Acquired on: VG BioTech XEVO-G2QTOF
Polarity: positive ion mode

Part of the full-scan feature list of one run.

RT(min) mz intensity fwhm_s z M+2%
3.67 191.144 5.1e2 3 - -
3.67 193.049 1.1e3 3 1 -
3.67 209.045 1.0e3 3 - -
3.67 209.153 7.0e2 3 - -
3.67 209.156 8.5e2 4 - -
3.67 180.042 4.2e2 2 - -
3.68 182.984 4.0e2 2 - -
3.68 1343.315 3.9e2 0 - -
3.68 154.992 4.9e2 2 - -
3.68 128.950 3.9e2 2 - -
3.68 163.039 9.8e2 3 - -
3.68 1343.365 7.3e2 1 - -
3.69 218.103 8.4e2 1 - -
3.69 104.034 5.9e2 3 - -
3.69 130.966 5.3e2 1 - -
3.69 648.073 7.5e2 1 - -
3.69 649.085 3.9e2 1 - -
3.70 436.125 4.2e2 1 1 -
3.70 154.085 4.2e2 1 - -
3.71 648.085 6.5e2 1 - -
3.71 648.068 4.3e2 1 - -
3.72 193.051 4.8e2 3 - -
3.72 443.297 7.0e2 1 - -
3.73 288.060 4.5e2 1 - -
3.73 154.988 3.9e2 1 - -
3.73 118.065 6.9e2 2 - -
3.73 339.103 3.9e2 1 - -
3.73 154.992 4.1e2 1 - -
3.74 1343.368 3.8e2 1 - -
3.74 303.050 4.5e2 2 - -
3.76 124.076 5.6e2 2 - -
3.76 127.041 7.2e2 1 - -
3.76 627.179 7.7e2 1 - -
3.76 191.070 4.3e2 1 - -
3.76 451.114 4.5e2 0 - -
3.76 361.090 4.3e2 1 - -
3.76 127.039 8.5e2 3 - -
3.76 231.052 7.8e2 1 - -
3.76 162.052 4.2e2 1 - -
3.77 231.049 7.1e2 2 - -
3.77 741.215 5.6e2 1 1 -
3.77 169.977 5.6e2 2 - -
3.77 317.072 4.1e2 1 - -
3.77 251.090 4.1e2 1 - -
3.78 450.108 9.0e2 2 - -
3.78 186.957 8.3e2 2 - -
3.78 317.065 6.1e2 3 - -
3.78 169.979 5.0e2 1 - -
3.78 741.226 9.8e2 1 - -
3.78 627.186 6.6e2 1 - -
3.78 154.992 5.7e2 1 - -
3.79 128.952 4.3e2 1 - -
3.79 741.208 4.9e2 1 - -
3.80 464.134 6.0e2 1 - -
3.80 182.986 5.2e2 1 - -
3.80 741.235 6.0e2 1 1 -
3.81 433.112 9.9e2 4 - -
3.81 315.135 1.0e3 3 1 -
3.81 219.102 4.5e2 1 - -
3.82 169.978 5.1e2 2 - -
3.82 128.108 1.2e3 3 - -
3.82 182.989 4.5e2 1 - -
3.82 207.065 6.4e2 7 - -
3.82 130.966 5.7e2 6 - -
3.84 169.976 6.8e2 1 - -
3.84 162.094 6.3e2 0 - -
3.84 151.073 4.6e2 1 - -
3.84 207.139 9.8e2 1 - -
3.85 207.068 6.8e2 1 - -
3.85 189.129 5.2e2 1 - -
3.85 111.019 4.9e2 1 - -
3.85 463.127 4.4e2 1 - -
3.85 189.095 8.9e2 2 - -
3.86 433.119 6.7e2 1 - -
3.86 595.178 4.8e2 1 - -
3.87 162.095 8.4e2 2 - -
3.87 463.131 4.5e2 2 - -
3.87 128.950 6.3e2 3 - -
3.87 182.986 4.9e2 5 - -
3.88 799.344 4.0e2 1 - -
3.88 681.170 4.0e2 1 1 -
3.88 219.100 9.2e2 1 - -
3.88 193.124 4.5e2 1 - -
3.88 155.067 4.1e2 1 - -
3.89 207.068 4.7e2 1 - -
3.89 239.092 4.6e2 2 - -
3.90 183.185 4.1e2 2 - -
3.91 169.977 7.9e2 3 - -
3.91 433.113 5.7e2 3 - -
3.92 433.119 4.4e2 1 - -
3.92 169.975 6.6e2 0 - -
3.93 186.960 5.9e2 1 - -
3.93 128.952 4.6e2 2 - -
3.93 154.990 4.6e2 1 - -
3.95 207.072 4.2e2 1 - -
3.95 1095.310 3.8e2 1 - -
3.95 130.969 4.6e2 1 - -
3.95 976.234 8.4e2 3 - -
3.96 975.265 7.6e2 2 - -
3.96 976.247 9.5e2 1 - -
